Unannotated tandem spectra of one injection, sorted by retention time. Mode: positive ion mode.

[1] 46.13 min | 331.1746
mz = 99.0210,313.1670,229.0260,57.0010,95.0881,70.9570,271.1880,108.0540,149.0320,109.1001,174.9941,80.9910,257.2750,97.1031,226.9621,270.8450,161.0520,231.1751,211.0591,73.0370,149.9290,89.0811,179.1220,83.0640,289.2190,117.1310,223.1941,176.9090
relative abundance = 100,20,14,14,13,10,9,8,8,8,7,5,5,5,5,5,4,4,4,4,4,4,4,3,3,3,3,3

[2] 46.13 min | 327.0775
mz = 239.0361,221.1971,225.1030,98.9680,72.9980,226.9410,56.9130,91.0470,220.7960,234.0541,71.0340,96.0340,295.0441,85.1170,90.0690,229.0500,153.9341,268.1010,286.2261,139.1161,159.1371
relative abundance = 100,66,28,14,9,8,6,5,5,5,4,3,3,3,3,3,3,2,2,2,2

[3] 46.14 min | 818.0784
mz = 184.1120,428.9600,484.0670,185.0541,525.8791,758.1000,384.8430,426.7510,73.0341,535.8720,489.1990,620.2420,758.4480,386.9930,510.8710,704.5200,634.2600,572.0250,510.3430,585.2960,521.0720,557.9390,513.3340,723.1541,619.7790,577.7330,359.1880,484.8390
relative abundance = 100,54,41,39,32,32,32,27,26,25,23,22,20,19,19,18,18,18,17,17,16,16,16,16,15,15,15,15

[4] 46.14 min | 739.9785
mz = 184.0780,88.0090,523.3200,698.8881,481.7140,617.9180,509.0030,358.8201,551.4440,299.0461,493.8170,467.4920,576.0620,533.9270,439.7160,185.0600,535.9070,465.9240,424.7531,440.4490,560.9220,631.1460,402.8281,686.7451,197.1170,544.4810,429.0250,423.7750
relative abundance = 100,27,26,22,20,17,16,16,14,14,14,13,13,13,13,12,10,10,9,9,9,9,8,8,8,8,8,8

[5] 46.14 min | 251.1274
mz = 58.9911,148.9480,98.9471,56.9511,95.0860,153.0680,233.1100,177.0380,191.1400,195.1410,163.0410,205.1561,135.0820,209.0501,82.8770,116.9130,174.9991,106.9971,167.1360,122.9780,124.9861
relative abundance = 100,26,21,15,9,8,7,4,4,3,3,3,3,3,3,3,3,3,3,2,2

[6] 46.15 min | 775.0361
mz = 315.2851,509.9240,314.3080,714.9070,541.8620,425.8920,605.0130,467.7210,577.8990,513.9380,482.7880,440.8780,398.8531,513.5361,563.8040,355.8140,551.7661,536.7470,590.8950,468.0750,466.7920,525.9481,508.8210,494.7960,562.9910,399.7090,382.6920,524.7980
relative abundance = 100,96,70,50,45,44,42,35,34,32,27,24,18,18,16,15,15,14,14,14,13,13,13,12,11,11,9,8

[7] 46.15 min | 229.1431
mz = 100.0220,114.0570,69.0380,88.0990,115.0091,54.9390,83.0930,95.1240,56.9211,73.0771,108.0500,151.0401,101.0010,109.1121,173.2160
relative abundance = 100,13,12,8,7,5,4,3,3,3,3,3,3,2,2

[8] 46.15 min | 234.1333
mz = 173.1181,155.0020,111.0390,89.0060,82.9951,44.9200,147.0160,56.9560,54.9740,172.7980,101.0920,199.0541,42.9750,177.9660,219.0620,122.1070,128.9990,216.0810,99.0600,95.0901,204.0520,205.9580,176.0850,57.9800,117.0620,188.0190,93.0821,70.9521
relative abundance = 100,89,64,25,22,20,17,16,16,16,15,14,10,10,10,9,9,9,7,6,6,6,6,5,5,5,5,5

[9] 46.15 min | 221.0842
mz = 149.0011,91.0631,73.0950,93.0060,177.1250,208.9791,75.0280,56.9420,107.0581,108.9710,181.0051,135.0840,121.0000,81.0040,97.0840,95.0570,73.9611,91.9741,69.0230,163.0780,111.0900,165.0110,138.9150
relative abundance = 100,23,20,12,8,8,8,6,4,4,4,4,4,3,3,3,3,3,3,3,3,3,2

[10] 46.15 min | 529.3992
mz = 184.0591,102.0900,104.0940,511.4140,86.0201,202.2310,473.2201,84.8910,240.9611,347.0980,83.9920,511.0070,485.2590,526.8320,170.0961,60.0270,121.0310,88.0500,411.0570
relative abundance = 100,98,72,21,5,4,4,3,3,3,3,3,3,2,2,2,2,2,2

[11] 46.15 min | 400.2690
mz = 88.0561,267.2660,249.1991,277.1311,56.9890,221.2180,199.1091,101.0331,295.1230,102.0840,200.0340,111.0021,71.0690,129.0770,165.1540,54.9320,109.1111,231.2060,146.9561,74.0961,85.0360,142.9201,82.9550,164.8170,311.2341,57.9861,220.9020,98.9970
relative abundance = 100,50,41,39,34,21,20,20,18,16,13,13,12,10,10,10,9,9,8,8,7,7,6,6,6,6,6,5

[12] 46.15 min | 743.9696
mz = 540.9371,286.3380,622.9540,456.7690,513.7061,414.7380,498.8621,183.8970,580.8201,386.6720,514.0840,471.5390,513.0831,87.9350,429.9700,471.8970,538.5760,470.8790,497.8351,485.7330,354.8490,539.8470,486.0340,413.8091,387.2450,443.7800,621.9161,618.0230
relative abundance = 100,93,76,61,52,42,41,31,31,23,20,18,18,17,16,15,15,13,13,13,12,12,12,12,11,10,10,10

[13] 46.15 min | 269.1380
mz = 99.0611,100.0831,54.9290,56.9820,55.9711,71.0110,158.1300,81.0261,227.9690,88.0951,123.1640,83.0251,147.1911,200.0561,114.1150,109.0201,125.9101
relative abundance = 100,58,32,14,9,7,6,5,4,4,4,3,3,2,2,2,2

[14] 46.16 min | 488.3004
mz = 74.0471,327.2820,119.0650,59.9930,134.9020,258.3210,109.0890,88.0431,396.2090,453.4131,297.1721,198.8871,414.2831,339.2531,326.8400,470.3841,351.1801,313.1240,417.4590,411.1660,428.0110,176.0810,327.7300,429.2170,432.9010,383.1980,146.8190,320.3400
relative abundance = 100,52,43,8,7,7,6,6,6,5,5,4,4,4,4,4,4,4,3,3,3,3,3,3,3,3,3,2

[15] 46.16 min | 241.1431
mz = 56.9561,83.0480,54.9711,222.9260,97.1110,69.0980,95.0620,80.9730,111.1340,70.9400,109.0220,212.9761,159.0121,125.0420,93.0011,194.9191,85.0570,156.8921,199.0700,121.0780,100.0831,185.0871,138.9061,149.0201,123.0391,99.0770,135.1070,169.1210
relative abundance = 100,76,69,60,59,46,46,42,42,37,36,34,32,29,26,26,25,24,24,22,21,20,20,19,18,16,15,15

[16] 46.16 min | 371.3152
mz = 286.9951,91.0360,357.1060,72.9940,285.1250,111.1390,129.0580,286.0940,360.0250,355.1560,270.8870,300.9890,130.0761,168.9991,102.0470,109.0570,75.0100,101.0520,130.9961,93.1251,331.1441,97.0950,56.9500,149.0360,268.0320,95.1011,74.0250,113.0661
relative abundance = 100,84,81,72,49,25,24,22,17,16,16,14,14,14,14,13,13,13,12,12,11,11,10,10,9,9,9,8

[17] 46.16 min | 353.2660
mz = 99.0970,99.9740,57.0170,84.9531,68.9980,109.0710,233.0530,83.0011,251.2240,102.1211,311.1430,71.0721,335.2290,293.2331,95.0050,317.2961,54.9590,111.0571,177.1491,128.9601,132.9820,197.1221,115.1020,297.1540,159.0010,248.1630,177.9020,306.9240
relative abundance = 100,69,58,40,40,36,31,30,27,24,23,22,22,21,20,20,19,19,18,17,17,15,15,14,13,12,12,12

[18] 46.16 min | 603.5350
mz = 80.9481,265.2701,69.0200,97.0530,121.0701,108.9811,135.1590,66.9861,123.0980,247.2540,85.0910,512.8450,137.0901,93.1220,413.8270,455.8530,102.0821,149.0531,71.1020,357.7991,539.9450,107.1381,163.2130,413.3611,428.8670,125.0820,428.5261,498.1481
relative abundance = 100,91,87,85,73,68,60,55,49,29,29,29,24,24,23,21,20,19,18,18,17,17,16,15,14,14,14,12

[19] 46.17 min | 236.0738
mz = 219.0600,56.9381,140.9000,180.1591,95.0171,57.9471,179.0780,101.9780,104.1040,55.9710,105.1310,76.9791,58.9130,218.0750,114.9461,208.1461,159.0570,73.9611,70.9510,121.0571,107.1340,171.0180,132.9941,96.0641,101.0081,84.9850,176.1020,194.2121
relative abundance = 100,50,43,37,30,13,11,11,9,9,7,6,6,5,4,4,4,4,4,4,4,4,4,4,3,3,3,3

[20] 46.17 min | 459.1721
mz = 239.9280,225.0340,149.0021,383.3321,226.0520,167.0220,300.0211,221.0720,159.0420,296.0310,222.0690,149.9790,167.9550,299.0750,91.0580,238.9820,102.1050,294.9431,239.2960,119.0981,72.9370,226.8881,281.9660,228.0471,132.9561,369.8781,88.0090,314.2110
relative abundance = 100,95,88,81,80,74,70,61,52,50,42,42,39,39,37,36,34,31,24,22,21,18,16,13,13,13,13,12

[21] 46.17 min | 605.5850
mz = 346.3430,299.2891,570.6370,109.0950,80.9690,83.0481,97.0191,71.0170,68.9720,265.2241,85.1000,123.0571,67.0810,135.1640,570.2290,148.9450,137.0090,120.9781,247.2570,111.0231,267.0850,151.1390,106.9090,264.2471,576.9860,266.2780,402.7791,237.0550
relative abundance = 100,85,61,54,43,39,34,33,31,30,28,21,19,17,17,16,14,14,13,12,11,10,9,7,6,6,6,6

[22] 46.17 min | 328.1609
mz = 239.0851,221.1320,98.9020,225.1270,224.8130,57.0151,72.9940,90.9811,227.0101,102.1310,152.9460,154.0460,94.9661,233.0440,309.9961,286.1250,251.0461,267.8440,243.9680,282.2561,233.9290,88.0041,164.0620,111.0390,239.9710,252.1000,71.0731,237.9831
relative abundance = 100,76,21,20,16,11,10,8,8,6,5,4,4,4,4,3,3,3,3,3,3,3,3,3,3,3,3,3

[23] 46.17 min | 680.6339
mz = 551.3710,607.4550,663.3491,662.5781,312.0440,495.1600,495.4940,515.0700,618.3880,552.3361,514.7321,388.7071,607.0781,606.5410,473.0930,327.1780,177.1070,557.0100,554.1381,100.0910,88.0530,530.0060,439.1660,494.7120,388.0780,530.7730,444.7170,551.9000
relative abundance = 100,60,58,44,44,42,25,22,15,14,14,13,13,12,12,12,11,11,10,9,8,8,8,8,8,8,7,7

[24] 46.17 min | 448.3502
mz = 148.9751,150.0220,362.0790,56.9420,71.0070,73.0351,85.0290,90.9760,98.9380,166.8580,72.0680,102.1041,168.0150,359.8970,344.0061,142.0470,360.4101,167.1750,226.1470,360.9471,150.9280,133.1221,88.0610,413.1890,224.9520,100.1021,202.0080,57.9240
relative abundance = 100,52,31,21,15,15,14,13,10,9,9,9,8,8,8,8,7,7,7,6,6,6,5,5,4,4,4,3

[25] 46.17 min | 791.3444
mz = 184.0370,314.3281,775.4100,102.0900,142.1240,651.3730,521.5891,125.0211,314.0210,547.6730,97.1021,384.9600,575.4601,551.7900,536.8460,511.3720,617.4270,88.0730,465.7010,603.7781,604.3561,81.0050,511.9500,493.4891,185.0460,486.0750,651.7820,508.1440
relative abundance = 100,48,36,13,9,9,8,6,4,4,4,4,4,4,3,3,3,3,3,3,3,3,3,3,3,3,3,3

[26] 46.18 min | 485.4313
mz = 58.8871,102.1350,356.7050,357.6690,202.0640,402.0941,324.1981,373.9920,366.0080,312.1841,223.0350,103.1330,374.2920,358.9630,467.1030,419.0540,187.1410,358.1450,229.0730,372.7860,385.3990,457.2420,467.4490,81.1060,85.0980,267.0260,338.2110,184.0161
relative abundance = 100,82,26,21,20,15,12,11,10,9,9,9,8,8,8,7,7,7,7,7,7,5,5,5,5,5,5,5

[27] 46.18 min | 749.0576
mz = 88.1141,593.2371,622.9450,441.8490,625.8180,401.2480,619.8340,398.6770,689.0850,721.3041,668.1220,198.0710,357.7130,454.1461,439.7601,665.1300,186.0730,434.7370,89.0370,101.9720,555.8470,258.8620,565.0260,494.6530,486.4120,704.5390,180.9701,425.8600
relative abundance = 100,10,8,8,7,7,7,7,6,6,6,6,6,6,6,6,6,5,5,5,5,5,5,5,5,5,5,4

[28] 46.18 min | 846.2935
mz = 239.0570,224.9870,221.1460,298.9140,295.1150,166.9810,184.1670,149.0120,547.0510,286.1910,73.0201,573.2631,94.9930,604.0981,470.2870,88.0821,384.0941,676.2231,667.9180,619.0430,559.8780,369.0481,575.4060,549.6190,284.1691,798.1270,354.9400,829.9661
relative abundance = 100,87,65,53,47,39,36,33,27,24,24,17,15,14,12,11,10,10,10,9,9,9,9,9,8,8,8,8

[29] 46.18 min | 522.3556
mz = 184.1110,104.1380,504.3080,88.0841,339.2580,97.0290,59.9810,85.9530,133.1761,103.1250,358.9220,72.9960,301.0480,251.2900,378.1691,281.9510,417.2740,290.3380,139.0351,429.0490,441.7920,430.2281,300.0391,477.3660,428.0690,376.4290,241.1480,347.7290
relative abundance = 100,62,16,13,9,8,8,6,6,5,5,5,4,4,4,3,3,3,3,3,3,3,3,3,3,3,3,3

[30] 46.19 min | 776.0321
mz = 510.9211,716.0170,542.8751,468.8980,514.8790,578.9350,426.8640,606.0620,483.9240,441.8570,592.0170,552.9910,384.9190,400.7140,526.7791,564.8101,399.7580,495.8600,472.8480,442.8310,357.0101,525.8311,398.8380,537.8730,467.8220,564.0090,610.9810,316.3330
relative abundance = 100,68,64,58,54,49,49,45,38,25,24,23,19,18,15,15,12,11,11,11,11,9,8,8,8,8,6,6

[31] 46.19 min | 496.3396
mz = 183.9940,104.1110,496.3470,440.1940,478.1811,384.1281,283.3321,86.0760,328.1220,313.2630,383.2540,89.0390,133.0730,478.5100,70.9700,439.2360,85.0131,60.0800,364.2150,347.4080
relative abundance = 100,72,64,17,17,14,7,5,4,4,4,4,4,3,3,3,2,2,2,2

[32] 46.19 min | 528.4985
mz = 102.0900,183.9830,104.1161,511.3770,399.9440,247.1121,202.1761,347.7761,412.6590,84.0261,346.3671,403.4760
relative abundance = 100,77,46,16,4,4,3,3,3,3,2,2

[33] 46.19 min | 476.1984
mz = 142.0720,88.0640,371.9840,227.0110,222.0521,300.1270,239.9491,148.9270,297.1851,89.0871,149.9760,298.1600,239.0081,300.9780,224.9660,228.1790,241.9541,241.0650,301.8850,168.0120,370.7940,220.9221,225.9840,224.1250,384.9680,167.1920,460.9601,302.2050
relative abundance = 100,41,39,28,22,21,21,20,19,17,17,17,17,16,16,16,15,15,14,14,13,13,12,12,11,10,9,9

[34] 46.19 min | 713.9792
mz = 424.8090,508.9780,466.8900,382.7900,576.9620,604.1041,512.9250,481.7970,354.8400,540.8881,439.8250,590.1110,562.9351,397.8950,398.9571,465.8920,562.3411,438.8560,561.8920,470.8170,423.9490,422.9190,514.0220,577.3890,549.9730,482.4800,477.9010,513.6230
relative abundance = 100,89,80,79,60,51,45,41,40,34,29,20,18,15,14,11,9,8,7,7,6,6,6,6,6,6,6,6

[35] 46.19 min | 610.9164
mz = 356.1260,354.9441,510.8461,355.3310,239.1730,220.9120,298.9991,300.0380,286.0970,426.7900,284.9471,72.9930,483.9030,416.0940,239.8950,419.9391,238.7960,415.4890,468.8030,469.3021,425.7310,571.8290,167.1361,420.8381,514.6890,356.7580,222.0890,444.8351
relative abundance = 100,57,30,16,16,15,15,14,13,12,12,11,11,10,9,9,8,8,7,7,6,6,6,6,5,5,5,5

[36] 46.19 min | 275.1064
mz = 105.0590,197.0480,257.1310,135.1421,56.9350,148.9460,94.9950,215.2050,107.0860,68.9610,173.0590,145.0300,84.9880,233.0981,165.0820,219.2270,150.9650,122.8760,44.9210,187.0750,89.0550,163.0791,161.0020,86.9271,204.9841,201.1000,216.1311,147.0340
relative abundance = 100,45,29,22,21,15,15,13,13,13,13,11,10,10,10,8,8,8,8,7,7,7,7,7,7,7,7,7

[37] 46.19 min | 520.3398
mz = 102.1131,184.0060,520.3470,88.1090,264.3031,502.3630,299.8750,300.1750,167.1661,160.0950,298.8640,387.2360,122.9910,84.9520,345.9380,331.9581,133.0650,161.1480,502.8221,158.8430,344.8900,358.8190,159.1471,126.0311,431.9410,502.0580,224.0740,503.6901
relative abundance = 100,68,43,21,13,9,7,7,6,5,5,4,4,4,3,3,3,3,3,3,3,3,3,2,2,2,2,2

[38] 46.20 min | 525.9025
mz = 399.7980,371.7940,441.8370,483.9840,357.8911,398.9150,384.0560
relative abundance = 100,44,24,6,3,2,2

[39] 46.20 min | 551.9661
mz = 383.7510,425.7371,467.8231,239.0280,509.9250,221.0851,223.0070,241.0520,371.0530,225.1001,227.0230,149.0350,297.1181,300.9971,382.9061,295.1050,222.0210,240.0980,225.9820,167.0190,299.0670,354.8440,369.0770,466.8401,356.1341,382.4020,300.1011,424.7520
relative abundance = 100,76,41,26,23,22,20,19,13,13,12,10,9,9,8,8,7,7,7,6,5,5,4,4,4,4,4,4

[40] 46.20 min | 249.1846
mz = 56.9451,232.0291,81.0870,203.9600,58.8890,119.1361,88.0191,101.0440,176.0991,160.9580,162.1321,194.0251,86.9900,135.9201,166.1321,222.0180,120.0451,95.0660,136.9470,190.1791,82.0060,98.9381,68.9780,42.9110,187.8631,144.8841,135.0380,54.9671
relative abundance = 100,77,73,59,47,44,40,40,39,37,36,34,31,30,30,29,28,27,26,25,24,21,20,20,19,19,18,18

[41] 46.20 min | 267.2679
mz = 56.9561,69.0310,109.1320,123.0991,149.1071,95.0400,137.1140,98.9621,151.0690,165.0170,147.0670,133.1431,85.0940,249.1590,225.0760,121.0451,135.0540,81.0711,55.0501,119.0470,105.0760,100.9540,207.0791,71.0511,152.9760,97.0851,211.0641,209.1970
relative abundance = 100,30,28,26,25,22,22,21,21,20,20,19,18,18,15,14,14,14,13,13,13,12,12,11,11,11,11,10

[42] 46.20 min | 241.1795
mz = 56.9370,105.0241,54.9300,69.0390,82.9960,223.1550,97.1250,95.0530,185.0990,121.0390,71.0060,93.1081,85.0311,159.0471,135.1370,199.1410,156.9171,111.0700,124.9431,114.0230,107.1251,81.0380,100.0920,123.0590,171.0610,67.0020,91.0350,113.0140
relative abundance = 100,78,72,71,59,57,50,47,43,33,32,31,30,30,30,26,26,25,23,22,22,21,18,18,16,16,15,14

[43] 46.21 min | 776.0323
mz = 544.9171,717.9171,512.7370,608.0200,470.8340,516.9640,428.8280,513.1210,386.7310,593.8981,554.9010,581.1480,580.7891,511.9341,527.9200,469.7640,528.8720,566.7870,485.9030,426.7060,88.0291,517.8521,401.6570,471.1970,444.6841,544.0640,543.0181,594.8330
relative abundance = 100,90,88,68,57,53,52,52,51,50,44,44,43,34,30,27,26,25,25,23,22,22,20,19,19,19,18,17

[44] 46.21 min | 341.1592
mz = 99.0790,91.0751,72.9501,324.9330,71.0250,85.0840,95.0630,81.0520,109.0621,75.0360,123.0730,182.0520,313.2541,68.9620,137.1001,67.0030,107.0170,324.1750,280.8841,239.2490,173.1390,249.8300,148.9620,252.9490
relative abundance = 100,88,86,25,13,10,9,7,5,4,4,4,3,3,3,3,3,3,2,2,2,2,2,2

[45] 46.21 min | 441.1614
mz = 99.0100,352.1021,356.7711,370.9820,381.2840,102.0860,56.9630,399.2650,398.9500,354.8250,356.2430,82.9801,158.9790,153.0820,101.0730,87.9970,355.3871,85.0240,80.9750,341.2450,123.0741
relative abundance = 100,32,28,8,7,6,4,4,4,3,3,3,3,3,3,2,2,2,2,2,2

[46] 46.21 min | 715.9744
mz = 426.7531,510.9820,384.7310,468.7921,578.9280,514.8041,483.7711,605.9581,542.8610,399.7000,441.6851,591.9620,564.8511,400.7040,563.9070,356.9300,425.7890,526.8720,536.7860,495.8611,472.9060,398.7281,515.8311,522.0370,523.7581,565.1890,440.7970,396.8050
relative abundance = 100,95,77,66,58,43,42,42,38,31,31,30,20,18,17,16,12,12,12,10,10,9,8,8,7,7,7,7

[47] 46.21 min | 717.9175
mz = 512.9220,470.8451,580.9020,386.7170,523.9170,565.8670,183.9950,495.8490,485.7700,516.9570,428.9540,607.9450,516.6570,544.8030,538.8921,358.6890,384.9160,484.9861,566.9600,401.7410,427.8590,511.8770,552.8940,543.9070,468.6910,594.0051,385.8071,510.8130
relative abundance = 100,67,60,50,41,28,27,26,24,24,23,23,23,22,20,20,19,17,17,17,17,16,14,13,13,13,13,12

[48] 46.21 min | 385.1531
mz = 226.9810,225.0710,358.6631,240.8750,238.9981,225.9830,300.9521,221.0871,148.9820,229.0641,72.9761,74.0470,222.9110,91.0200,167.0571,298.0500,241.1990,240.0101,297.1560,301.2660,246.0371,169.0130,299.1330,298.8100,99.1050,223.2231,369.1571,150.0360
relative abundance = 100,58,58,32,31,26,24,23,22,21,19,17,16,15,14,13,12,12,12,12,12,11,11,10,10,9,9,9

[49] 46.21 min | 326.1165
mz = 242.0450,58.9781,56.9401,121.0420,95.1150,71.0641,308.1221,117.0570,147.0200,283.8920,82.9910,228.1880,183.0351,55.0850,99.0450,266.3030,142.0421,224.0851,281.0440,85.0321,200.0710,309.2161,210.1740,235.1060,265.8210,136.0401,177.9380,175.1220
relative abundance = 100,31,18,7,7,7,5,5,5,5,5,5,4,4,4,4,3,3,3,3,3,3,3,3,3,2,2,2

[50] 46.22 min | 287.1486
mz = 98.9230,111.1390,69.0181,269.0500,81.0170,175.1140,147.0500,161.0040,109.1110,95.0341,149.0870,117.0520,135.0500,63.0220,54.9530,125.1290,56.9610,203.1881,250.9620,227.0301,231.0011,201.0691,72.9471,173.1860,105.0110,159.1400,241.1381,113.0850
relative abundance = 100,49,43,29,27,26,24,21,19,18,17,16,15,15,15,13,12,12,11,11,10,10,10,10,10,10,10,9

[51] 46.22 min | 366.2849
mz = 88.0080,101.0860,58.9000,348.1400,68.9321,263.8680,157.0540,129.0250,163.1261,117.0841,115.0300,81.0290,71.0250,149.1410,175.0181,332.7870,99.1270,346.2040,142.1760,89.0240,331.1860,349.1730,222.1940,114.0980,181.2170,139.0730,245.0060,268.1520
relative abundance = 100,57,52,25,20,18,17,15,15,14,13,12,12,11,11,11,11,10,10,9,9,8,8,8,8,8,7,7

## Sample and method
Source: Homo sapiens
Instrument: Orbitrap Eclipse
Material: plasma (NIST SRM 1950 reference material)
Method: MS/MS in quadrupole linear ion trap
Dataset: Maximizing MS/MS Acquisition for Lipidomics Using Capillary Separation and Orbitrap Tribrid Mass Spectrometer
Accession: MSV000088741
